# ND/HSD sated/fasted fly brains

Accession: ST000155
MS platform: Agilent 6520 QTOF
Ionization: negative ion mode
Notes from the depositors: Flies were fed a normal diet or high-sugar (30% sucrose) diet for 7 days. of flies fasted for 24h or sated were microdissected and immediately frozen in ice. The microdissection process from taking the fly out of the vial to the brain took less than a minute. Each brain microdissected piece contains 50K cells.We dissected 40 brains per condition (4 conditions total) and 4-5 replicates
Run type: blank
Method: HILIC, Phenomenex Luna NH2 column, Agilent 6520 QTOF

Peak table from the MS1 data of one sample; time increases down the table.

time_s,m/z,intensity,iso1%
1669,150.937,1.2e3,-
1669,320.886,6.6e2,-
1669,648.808,6.1e2,-
1669,958.968,6.0e2,-
1669,654.756,5.9e2,-
1669,543.845,5.7e2,-
1670,270.934,9.5e2,-
1670,209.069,8.3e2,-
1670,397.041,7.5e2,-
1670,641.778,5.5e2,-
1671,593.780,7.8e2,-
1671,672.746,6.7e2,-
1671,562.830,5.5e2,-
1672,319.888,7.5e2,-
1672,275.107,7.2e2,-
1672,648.811,6.8e2,-
1672,290.908,5.5e2,-
1672,354.954,5.5e2,-
1673,319.884,7.7e2,-
1673,254.902,7.4e2,-
1673,484.877,7.0e2,-
1673,597.808,5.9e2,-
1673,624.818,5.5e2,-
1674,317.890,9.9e2,-
1674,330.986,8.4e2,-
1674,94.982,6.6e2,-
1675,544.845,9.2e2,-
1675,733.768,5.8e2,-
1676,537.806,1.2e3,-
1676,595.795,1.1e3,-
1676,198.951,8.6e2,-
1676,332.910,8.5e2,-
1676,555.815,6.0e2,-
1677,134.971,8.4e2,-
1677,271.882,7.4e2,-
1677,494.950,6.6e2,-
1677,225.508,5.7e2,-
1678,699.789,7.4e2,-
1678,674.784,5.6e2,-
1679,330.978,8.4e2,-
1679,786.757,7.1e2,-
1680,233.047,8.6e2,-
1680,690.760,7.4e2,-
1680,417.075,7.4e2,-
1680,672.755,7.0e2,-
1680,484.885,5.5e2,-
1681,348.857,6.3e2,-
1682,313.908,1.0e3,-
1682,195.035,7.6e2,-
1682,366.886,7.2e2,-
1682,807.988,6.0e2,-
1682,196.994,5.6e2,-
1683,551.819,9.9e2,-
1683,141.015,8.0e2,-
1683,701.805,6.0e2,-
1684,554.817,1.1e3,-
1684,372.863,1.1e3,-
1684,332.912,6.5e2,-
1685,291.090,1.1e3,-
1686,312.986,8.9e2,-
1686,247.047,7.1e2,-
1687,313.903,7.8e2,-
1687,426.081,5.7e2,-
1688,434.971,8.8e2,-
1688,381.906,8.0e2,-
1689,209.067,8.2e2,-
1689,319.889,7.6e2,-
1689,1042.038,5.6e2,-
1690,330.911,1.2e3,-
1690,120.036,7.8e2,-
1690,699.800,7.2e2,-
1690,116.999,6.8e2,-
1690,787.756,5.9e2,-
1690,969.006,5.5e2,-
1691,379.906,9.8e2,-
1691,337.064,8.0e2,-
1691,192.070,7.8e2,-
1691,330.989,7.3e2,-
1691,605.998,6.1e2,-
1691,390.812,5.6e2,-
1691,838.734,5.5e2,-
1692,114.926,9.8e2,-
1692,209.071,8.0e2,-
1692,345.011,5.9e2,-
1692,271.882,5.5e2,-
1693,254.907,8.3e2,-
1693,209.933,7.7e2,-
1693,227.200,6.5e2,-
1693,555.816,5.9e2,-
1693,576.830,5.5e2,-
1694,312.979,8.1e2,-
1694,289.908,7.5e2,-
1694,550.768,7.0e2,-
1694,812.747,5.9e2,-
1694,256.237,5.9e2,-
1695,400.862,8.6e2,-
1696,137.937,1.3e3,-
1696,655.792,1.1e3,-
1696,313.908,8.8e2,-
1696,176.932,7.9e2,-
1696,585.326,7.3e2,-
1696,864.738,6.7e2,-
1696,684.785,6.1e2,-
1697,247.049,1.0e3,-
1697,597.814,8.5e2,-
1697,559.805,7.4e2,-
1698,516.797,9.8e2,-
1698,254.903,8.6e2,-
1698,551.813,7.1e2,-
1698,241.216,5.5e2,-
1698,98.954,5.5e2,-
1699,209.936,9.4e2,-
1699,337.060,8.1e2,-
1699,276.878,7.3e2,-
1700,233.044,9.4e2,-
1700,330.849,6.9e2,-
1700,198.955,6.8e2,-
1700,521.849,5.9e2,-
1701,174.058,1.2e3,-
1701,672.750,8.5e2,-
1701,122.035,7.5e2,-
1701,116.996,6.8e2,-
1702,595.789,1.3e3,-
1702,276.926,7.3e2,-
1702,400.859,7.0e2,-
1703,538.805,7.6e2,-
1703,195.031,6.4e2,-
1703,431.831,6.0e2,-
1704,516.819,6.2e2,-
1705,152.932,1.0e3,-
1705,312.978,8.0e2,-
1705,794.009,7.0e2,-
1705,561.805,6.5e2,-
1706,358.879,1.1e3,-
1706,293.175,8.3e2,-
1706,621.821,7.8e2,-
1706,708.774,6.2e2,-
1707,312.984,1.1e3,-
1707,353.855,9.6e2,-
1707,330.987,7.4e2,-
1707,198.954,7.2e2,-
1707,199.170,7.2e2,-
1707,275.877,6.3e2,-
1707,672.761,5.8e2,-
1708,272.880,9.9e2,-
1708,319.885,6.7e2,-
1710,374.855,9.1e2,-
1710,417.076,7.6e2,-
1710,701.802,6.3e2,-
1710,484.877,6.1e2,-
1710,521.845,5.7e2,-
1710,968.991,5.6e2,-
1711,212.914,8.9e2,-
1711,538.803,7.7e2,-
1711,275.106,7.3e2,-
1711,701.794,6.1e2,-
1712,177.038,8.2e2,-
1712,116.999,6.6e2,-
1713,283.262,1.2e3,-
1713,293.178,7.4e2,-
1714,1062.026,6.0e2,-
1714,958.973,5.7e2,-
1715,275.880,7.3e2,-
1716,700.797,1.2e3,-
1716,761.773,6.0e2,69
1718,699.791,8.1e2,-
1718,362.896,6.3e2,-
1718,559.809,5.9e2,-
1718,320.888,5.4e2,-
1719,735.769,5.6e2,-
1720,598.819,6.2e2,-
1720,345.006,5.5e2,-
1721,708.778,5.8e2,-
1723,247.044,9.8e2,-
1724,193.054,1.2e3,-
1724,672.752,8.5e2,-
1724,432.830,6.7e2,-
1724,397.042,5.5e2,-
1725,1031.981,8.1e2,-
1725,337.059,7.2e2,-
1725,94.981,7.1e2,-
1725,759.774,7.1e2,-
1725,356.847,6.9e2,-
1725,684.788,6.1e2,-
1726,491.797,6.1e2,-
1727,293.172,6.5e2,-
1727,604.811,5.9e2,-
1727,276.882,5.6e2,-
1728,639.782,9.0e2,-
1728,332.911,8.7e2,-
1728,381.901,7.1e2,-
1729,330.988,8.7e2,-
1729,621.823,7.8e2,-
1729,400.862,7.3e2,-
1729,494.945,6.8e2,-
1729,659.789,5.8e2,-
1729,559.806,5.5e2,-
1730,353.854,9.4e2,-
1730,605.995,6.1e2,-
1730,112.986,6.0e2,-
